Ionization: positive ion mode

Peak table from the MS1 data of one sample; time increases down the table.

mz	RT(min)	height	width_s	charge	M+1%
672.580	16.49	3.7e1	6	-	-
702.631	16.49	3.1e1	4	-	-
615.514	16.49	3.0e1	9	-	-
588.510	16.50	5.0e1	7	-	-
605.533	16.50	4.7e1	4	-	-
680.613	16.50	4.0e1	3	-	-
600.509	16.50	3.0e1	7	-	-
601.504	16.50	2.2e1	3	-	-
618.546	16.51	7.4e1	10	-	-
646.573	16.51	6.8e1	12	-	-
591.518	16.51	4.4e1	12	-	-
686.598	16.51	3.6e1	4	-	-
525.475	16.51	3.0e1	11	-	-
542.533	16.51	2.2e1	6	-	-
636.594	16.52	6.8e1	4	-	-
676.611	16.52	4.9e1	3	-	-
658.569	16.52	4.8e1	10	-	-
548.478	16.52	4.3e1	22	-	-
617.535	16.52	4.0e1	6	-	-
589.492	16.52	3.5e1	4	-	-
665.633	16.52	2.8e1	4	-	-
545.430	16.52	2.4e1	3	-	-
634.572	16.52	7.4e1	10	-	-
624.590	16.52	6.0e1	12	-	-
562.491	16.52	4.9e1	23	-	-
556.538	16.52	2.9e1	4	-	-
518.439	16.52	2.1e1	4	-	-
580.533	16.53	7.8e1	4	-	-
644.557	16.53	5.3e1	4	-	-
560.487	16.53	3.1e1	3	-	-
691.622	16.53	2.5e1	7	-	-
669.566	16.53	1.9e1	5	-	-
184.985	16.53	1.8e1	6	-	-
519.415	16.53	1.8e1	8	-	-
648.575	16.54	5.9e1	4	-	-
593.535	16.54	5.1e1	20	-	-
540.510	16.54	3.7e1	4	-	-
647.575	16.54	3.6e1	13	-	-
158.965	16.54	2.9e1	10	-	-
566.527	16.55	7.3e1	5	-	-
637.580	16.55	3.6e1	5	-	-
625.585	16.55	3.0e1	5	-	-
586.478	16.55	2.8e1	4	-	-
635.570	16.56	4.1e1	9	-	-
229.134	16.56	3.4e1	6	-	-
651.606	16.56	2.8e1	4	-	-
492.424	16.56	1.7e1	6	-	-
603.523	16.57	3.7e1	4	-	-
643.531	16.57	3.5e1	7	-	-
575.492	16.57	3.4e1	4	-	-
538.496	16.57	5.7e1	13	-	-
638.599	16.57	5.5e1	7	-	-
588.500	16.57	5.1e1	4	-	-
666.623	16.57	4.2e1	17	-	-
577.505	16.57	4.0e1	9	-	-
670.574	16.57	3.4e1	6	-	-
702.642	16.57	2.9e1	5	-	-
556.530	16.57	2.6e1	7	-	-
481.405	16.57	1.8e1	3	-	-
604.532	16.58	6.8e1	8	-	-
619.553	16.58	5.2e1	5	-	-
614.506	16.58	5.1e1	9	-	-
226.947	16.58	4.1e1	9	-	-
678.637	16.58	4.0e1	4	-	-
512.479	16.58	3.8e1	23	-	-
623.588	16.58	3.8e1	7	-	-
690.632	16.58	3.7e1	4	-	-
589.506	16.58	3.3e1	3	-	-
569.544	16.58	2.8e1	3	-	-
186.149	16.58	1.7e1	11	-	-
606.544	16.59	7.9e1	8	-	-
611.576	16.59	3.2e1	7	-	-
555.524	16.59	2.5e1	6	-	-
518.430	16.59	1.9e1	3	-	-
469.895	16.59	1.7e1	2	-	-
430.885	16.59	1.7e1	5	-	-
508.454	16.60	3.2e1	5	-	-
901.658	16.60	1.6e1	5	-	-
748.666	16.60	1.5e1	7	-	-
529.368	16.61	5.5e1	5	-	-
630.541	16.61	5.3e1	5	-	-
672.587	16.61	3.4e1	6	-	-
520.452	16.61	3.3e1	12	-	-
338.324	16.61	2.2e1	4	-	-
528.510	16.61	2.0e1	9	-	-
485.345	16.62	5.2e1	5	-	-
226.943	16.62	4.3e1	7	-	-
631.546	16.62	3.8e1	10	-	-
637.608	16.62	2.8e1	3	-	-
506.430	16.62	2.3e1	8	-	-
103.958	16.62	2.0e1	7	-	-
620.563	16.63	8.0e1	8	-	-
676.609	16.63	5.0e1	4	-	-
718.636	16.63	3.4e1	7	-	-
626.590	16.63	3.3e1	5	-	-
601.483	16.63	3.1e1	5	-	-
537.470	16.63	3.0e1	4	-	-
539.482	16.63	2.2e1	5	-	-
304.963	16.63	1.9e1	4	-	-
473.327	16.63	1.5e1	7	-	-
554.518	16.63	5.4e1	23	-	-
638.616	16.63	4.3e1	4	-	-
659.573	16.63	2.7e1	4	-	-
668.550	16.63	2.7e1	6	-	-
589.495	16.64	3.6e1	4	-	-
524.484	16.64	3.3e1	4	-	-
525.469	16.64	2.9e1	5	-	-
338.328	16.64	2.5e1	5	-	-
675.618	16.64	2.1e1	4	-	-
699.622	16.64	1.6e1	5	-	-
600.500	16.65	3.4e1	7	-	-
129.991	16.65	2.5e1	6	-	-
677.628	16.65	2.4e1	8	-	-
427.282	16.65	1.9e1	4	-	-
279.149	16.66	7.3e1	4	-	-
304.958	16.66	2.6e1	6	-	-
508.446	16.67	3.0e1	6	-	-
362.913	16.67	1.8e1	7	-	-
902.654	16.67	1.7e1	9	-	-
616.531	16.68	5.7e1	14	-	-
581.534	16.68	4.9e1	20	-	-
540.504	16.68	4.8e1	10	-	-
783.526	16.68	4.4e1	3	-	-
665.627	16.68	3.2e1	7	-	-
567.510	16.68	3.0e1	5	-	-
541.519	16.68	1.7e1	4	-	-
596.564	16.68	7.6e1	40	-	-
562.479	16.68	4.2e1	4	-	-
628.527	16.68	3.8e1	5	-	-
508.457	16.68	2.9e1	6	-	-
124.089	16.68	1.5e1	4	-	-
226.948	16.69	5.0e1	9	-	-
371.295	16.69	3.6e1	3	-	-
575.465	16.69	3.2e1	3	-	-
716.618	16.69	2.5e1	4	-	-
509.450	16.69	2.2e1	4	-	-
611.131	16.69	1.6e1	4	-	-
664.613	16.70	5.6e1	5	-	-
654.562	16.70	2.8e1	4	-	-
744.660	16.70	1.6e1	9	-	-
688.614	16.71	5.1e1	8	-	-
595.549	16.71	4.9e1	9	-	-
537.485	16.71	2.7e1	4	-	-
726.624	16.71	2.3e1	5	-	-
552.507	16.72	6.6e1	16	-	-
634.578	16.72	6.6e1	8	-	-
582.553	16.72	6.3e1	9	-	-
662.602	16.72	6.0e1	14	-	-
660.581	16.72	4.9e1	4	1	58
589.511	16.72	4.0e1	4	-	-
570.544	16.72	3.4e1	5	-	-
642.545	16.72	3.4e1	7	-	-
569.538	16.72	2.9e1	8	-	-
724.655	16.72	2.1e1	6	-	-
632.554	16.73	7.6e1	6	-	-
609.558	16.73	6.0e1	7	-	-
631.551	16.73	4.7e1	14	-	-
644.562	16.73	4.5e1	7	-	-
591.521	16.73	4.2e1	3	-	-
603.510	16.73	4.1e1	12	-	-
658.562	16.73	3.5e1	4	-	-
535.464	16.73	3.0e1	3	-	-
760.692	16.73	1.5e1	4	-	-
580.544	16.73	6.7e1	3	-	-
650.604	16.73	5.9e1	8	-	-
548.471	16.73	4.1e1	5	-	-
441.281	16.73	3.5e1	4	-	-
706.645	16.73	3.5e1	8	-	-
510.471	16.73	3.3e1	3	-	-
522.458	16.73	3.1e1	4	-	-
659.583	16.73	2.8e1	3	-	-
572.474	16.73	2.4e1	6	-	-
721.674	16.73	1.6e1	5	-	-
419.293	16.73	1.6e1	5	-	-
265.956	16.74	5.4e1	8	-	-
649.591	16.74	3.9e1	7	-	-
597.564	16.74	3.3e1	8	-	-
146.982	16.74	3.2e1	9	-	-
740.620	16.74	2.0e1	5	-	-
103.962	16.74	1.5e1	10	-	-
630.545	16.75	5.9e1	17	-	-
273.155	16.75	4.6e1	8	-	-
748.692	16.75	1.7e1	4	-	-
704.647	16.76	3.8e1	12	-	-
614.519	16.76	3.7e1	5	-	-
229.134	16.76	3.6e1	17	-	-
537.481	16.76	3.4e1	3	-	-
675.609	16.76	3.1e1	5	-	-
598.579	16.76	2.6e1	6	-	-
547.455	16.76	2.4e1	6	-	-
612.488	16.76	2.3e1	6	-	-
553.504	16.77	3.1e1	6	-	-
158.963	16.77	3.0e1	4	-	-
653.627	16.77	2.7e1	5	-	-
535.456	16.77	2.5e1	5	-	-
664.623	16.78	4.8e1	6	-	-
304.965	16.78	2.8e1	7	-	-
657.568	16.78	2.7e1	4	-	-
574.484	16.79	4.3e1	8	-	-
665.606	16.79	3.4e1	7	-	-
